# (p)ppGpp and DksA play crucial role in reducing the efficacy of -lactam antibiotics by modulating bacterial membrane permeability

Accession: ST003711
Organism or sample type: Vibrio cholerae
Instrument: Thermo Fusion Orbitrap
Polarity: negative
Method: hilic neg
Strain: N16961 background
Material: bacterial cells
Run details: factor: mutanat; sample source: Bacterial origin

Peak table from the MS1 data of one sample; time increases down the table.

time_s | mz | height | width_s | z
93 | 166.835 | 3.2e4 | 12 | -
93 | 300.193 | 2.9e4 | 12 | -
93 | 166.837 | 2.7e4 | 9 | -
93 | 94.981 | 2.4e4 | 27 | -
93 | 118.918 | 2.4e4 | 30 | -
93 | 186.828 | 2.4e4 | 12 | -
93 | 166.984 | 2.3e4 | 14 | -
93 | 181.014 | 2.2e4 | 11 | -
93 | 161.842 | 2.0e4 | 9 | -
93 | 170.997 | 1.8e4 | 12 | -
93 | 238.072 | 1.7e4 | 9 | -
93 | 336.170 | 1.7e4 | 12 | -
93 | 210.932 | 1.6e4 | 11 | -
93 | 160.844 | 1.6e4 | 16 | -
93 | 231.045 | 1.5e4 | 14 | -
93 | 132.886 | 1.5e4 | 11 | -
93 | 100.933 | 1.3e4 | 11 | -
93 | 279.148 | 1.3e4 | 9 | -
93 | 202.960 | 1.2e4 | 11 | -
93 | 192.034 | 1.2e4 | 20 | -
93 | 168.832 | 1.1e4 | 11 | -
93 | 230.067 | 9.9e3 | 11 | -
93 | 220.029 | 9.4e3 | 11 | -
93 | 192.959 | 8.8e3 | 20 | -
93 | 114.934 | 8.3e3 | 20 | -
93 | 310.082 | 8.2e3 | 12 | -
93 | 208.062 | 7.4e3 | 7 | -
93 | 159.030 | 6.5e3 | 14 | -
93 | 340.225 | 5.2e3 | 7 | -
95 | 110.900 | 5.0e4 | 62 | -
95 | 144.870 | 3.7e4 | 21 | -
95 | 146.867 | 3.3e4 | 23 | -
95 | 208.935 | 3.1e4 | 14 | -
95 | 265.133 | 1.2e4 | 36 | -
95 | 329.153 | 1.2e4 | 66 | -
95 | 148.864 | 1.1e4 | 21 | -
95 | 422.157 | 9.2e3 | 7 | -
95 | 338.111 | 7.3e3 | 11 | -
95 | 173.004 | 7.2e3 | 21 | -
95 | 374.087 | 7.1e3 | 7 | -
97 | 158.939 | 5.3e4 | 18 | -
97 | 233.007 | 5.7e3 | 9 | -
99 | 112.897 | 4.2e4 | 62 | -
99 | 134.865 | 9.6e3 | 32 | -
99 | 114.894 | 9.0e3 | 21 | -
99 | 244.982 | 6.4e3 | 20 | -
99 | 159.939 | 6.2e3 | 9 | -
99 | 294.179 | 5.8e3 | 21 | -
99 | 181.051 | 5.0e3 | 16 | -
101 | 231.010 | 1.9e4 | 18 | -
101 | 185.022 | 1.1e4 | 21 | -
101 | 227.104 | 9.0e3 | 28 | -
102 | 844.983 | 1.6e4 | 50 | -
102 | 848.472 | 8.9e3 | 18 | -
102 | 112.040 | 5.7e3 | 11 | -
104 | 112.017 | 2.0e4 | 16 | -
104 | 701.644 | 1.6e4 | 50 | -
104 | 148.994 | 1.3e4 | 18 | -
104 | 178.843 | 8.6e3 | 18 | -
104 | 292.144 | 8.1e3 | 16 | -
104 | 133.050 | 7.2e3 | 14 | -
104 | 339.948 | 6.4e3 | 16 | -
104 | 124.991 | 5.1e3 | 7 | -
106 | 146.997 | 4.1e4 | 20 | -
106 | 182.023 | 3.7e4 | 21 | -
106 | 949.745 | 1.2e4 | 34 | -
106 | 202.028 | 1.2e4 | 12 | -
106 | 846.979 | 1.2e4 | 27 | -
106 | 184.020 | 1.2e4 | 21 | -
106 | 880.318 | 8.0e3 | 23 | -
106 | 524.301 | 6.3e3 | 9 | -
108 | 216.906 | 1.8e4 | 55 | -
108 | 846.314 | 1.8e4 | 44 | -
108 | 842.985 | 1.8e4 | 44 | -
108 | 843.651 | 1.6e4 | 46 | -
108 | 843.239 | 1.5e4 | 44 | -
108 | 227.067 | 9.3e3 | 12 | -
108 | 146.046 | 6.8e3 | 14 | -
109 | 844.317 | 1.6e4 | 43 | -
109 | 841.741 | 1.4e4 | 30 | -
109 | 700.978 | 1.2e4 | 46 | -
109 | 986.325 | 1.0e4 | 34 | -
109 | 842.320 | 8.6e3 | 16 | -
111 | 168.067 | 1.4e4 | 18 | -
111 | 988.988 | 1.2e4 | 14 | -
111 | 950.743 | 1.0e4 | 36 | -
111 | 988.322 | 1.0e4 | 30 | -
111 | 947.747 | 8.5e3 | 9 | -
113 | 137.036 | 3.7e4 | 34 | -
113 | 161.905 | 1.4e4 | 55 | -
113 | 876.670 | 1.2e4 | 32 | -
113 | 842.739 | 1.2e4 | 41 | -
113 | 986.990 | 9.8e3 | 30 | -
113 | 506.633 | 7.6e3 | 27 | -
115 | 926.346 | 2.1e4 | 37 | -
115 | 925.680 | 1.5e4 | 39 | -
115 | 747.671 | 1.2e4 | 28 | -
115 | 984.008 | 1.2e4 | 36 | -
115 | 924.348 | 1.1e4 | 18 | -
116 | 677.665 | 3.3e4 | 36 | -
